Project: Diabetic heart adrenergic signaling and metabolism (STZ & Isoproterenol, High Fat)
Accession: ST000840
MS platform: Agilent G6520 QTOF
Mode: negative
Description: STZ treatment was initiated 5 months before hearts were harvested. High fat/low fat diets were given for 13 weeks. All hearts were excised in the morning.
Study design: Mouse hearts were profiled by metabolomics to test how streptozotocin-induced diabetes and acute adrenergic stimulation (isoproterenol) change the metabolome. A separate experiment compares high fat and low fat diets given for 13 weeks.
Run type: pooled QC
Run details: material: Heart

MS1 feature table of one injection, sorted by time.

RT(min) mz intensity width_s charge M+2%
24.76 338.880 1.3e3 18 - -
24.78 330.903 9.5e2 7 - -
24.80 937.978 9.3e2 6 - -
24.83 293.877 1.1e3 25 - -
24.85 194.910 1.8e3 8 - -
24.85 314.892 1.1e3 8 - -
24.85 344.984 9.7e2 67 - -
24.86 318.870 9.5e2 31 - -
24.91 828.960 8.9e2 50 - -
25.00 330.900 9.5e2 14 - -
25.06 311.893 1.1e3 92 - -
25.15 965.967 1.8e3 643 - -
25.15 441.999 1.1e3 15 - -
25.16 224.996 1.6e3 10 - -
25.16 395.849 1.1e3 37 - -
25.18 194.915 1.8e3 10 - -
25.23 260.906 1.1e3 74 - -
25.26 136.928 4.3e3 296 - -
25.29 156.938 1.5e3 129 - -
25.29 603.937 8.6e2 43 - -
25.31 194.910 1.9e3 13 - -
25.31 116.955 1.7e3 184 - -
25.33 330.896 1.1e3 8 - -
25.34 233.034 9.3e2 13 - -
25.36 366.872 1.1e3 41 - -
25.38 155.938 1.7e3 234 - -
25.38 294.876 9.8e2 88 - -
25.39 293.878 1.0e3 96 - -
25.39 474.826 9.4e2 11 - -
25.48 330.897 8.7e2 8 - -
25.49 330.903 9.0e2 8 - -
25.51 318.872 1.0e3 37 - -
25.53 335.889 1.3e3 10 - -
25.53 314.891 1.1e3 75 - -
25.56 283.250 9.5e2 93 - -
25.61 395.851 9.4e2 63 - -
25.63 194.896 1.8e3 7 - -
25.63 230.903 9.2e2 7 - -
25.74 230.905 9.6e2 20 - -
25.78 380.886 8.6e2 15 - -
25.79 370.854 9.6e2 45 - -
25.86 370.849 1.0e3 7 - -
25.88 259.908 1.8e3 130 - -
25.92 338.880 1.3e3 93 - -
25.94 744.057 2.9e3 12 1 -
25.94 330.903 8.7e2 13 - -
25.96 371.523 2.0e3 7 - -
25.96 398.846 9.2e2 110 - -
25.97 766.063 9.6e2 15 - -
25.99 474.823 1.3e3 64 - -
26.02 456.814 8.9e2 69 - -
26.04 447.986 3.5e3 10 1 -
26.04 291.072 1.2e3 27 - -
26.11 828.959 8.7e2 51 - -
26.16 198.944 2.1e3 246 - -
26.16 335.887 1.8e3 151 - -
26.16 233.032 1.1e3 8 - -
26.16 176.036 9.4e2 20 - -
26.19 312.893 2.4e3 274 - -
26.19 274.870 1.5e3 38 - -
26.21 440.854 1.2e3 148 1 -
26.21 138.932 1.1e3 118 - -
26.21 318.871 8.8e2 42 - -
26.22 257.912 2.3e3 237 - -
26.24 965.969 1.3e3 93 - -
26.24 330.898 9.8e2 22 - -
26.26 260.907 1.3e3 47 - -
26.27 310.888 2.2e3 175 - -
26.27 230.904 9.4e2 45 - -
26.29 259.910 1.7e3 17 - -
26.32 330.903 1.1e3 44 - -
26.34 214.903 2.5e3 185 - -
26.34 174.946 1.8e3 131 - -
26.34 194.925 1.6e3 13 - -
26.36 259.909 1.4e3 38 - -
26.36 314.891 9.0e2 11 - -
26.41 176.038 8.8e2 9 - -
26.44 294.979 1.2e3 28 - -
26.56 432.246 1.3e3 36 - -
26.56 503.260 1.3e3 36 - -
26.59 233.913 4.2e3 156 - -
26.59 364.874 2.0e3 140 - -
26.59 196.894 1.7e3 148 - -
26.59 416.253 1.1e3 8 - -
26.59 515.267 8.5e2 35 - -
26.60 635.334 1.1e3 16 - -
26.60 366.872 1.1e3 19 - -
26.60 697.327 9.3e2 10 - -
26.60 475.281 9.3e2 9 - -
26.62 128.027 1.0e3 27 - -
26.62 664.317 9.1e2 16 - -
26.62 681.330 9.0e2 20 - -
26.62 645.332 8.9e2 16 - -
26.62 505.969 8.9e2 20 - -
26.62 592.307 8.7e2 28 - -
26.62 682.337 8.6e2 13 - -
26.64 288.897 3.9e3 152 1 13
26.64 617.330 1.4e3 26 - -
26.64 661.348 1.2e3 29 - -
26.65 416.253 1.3e3 39 - -
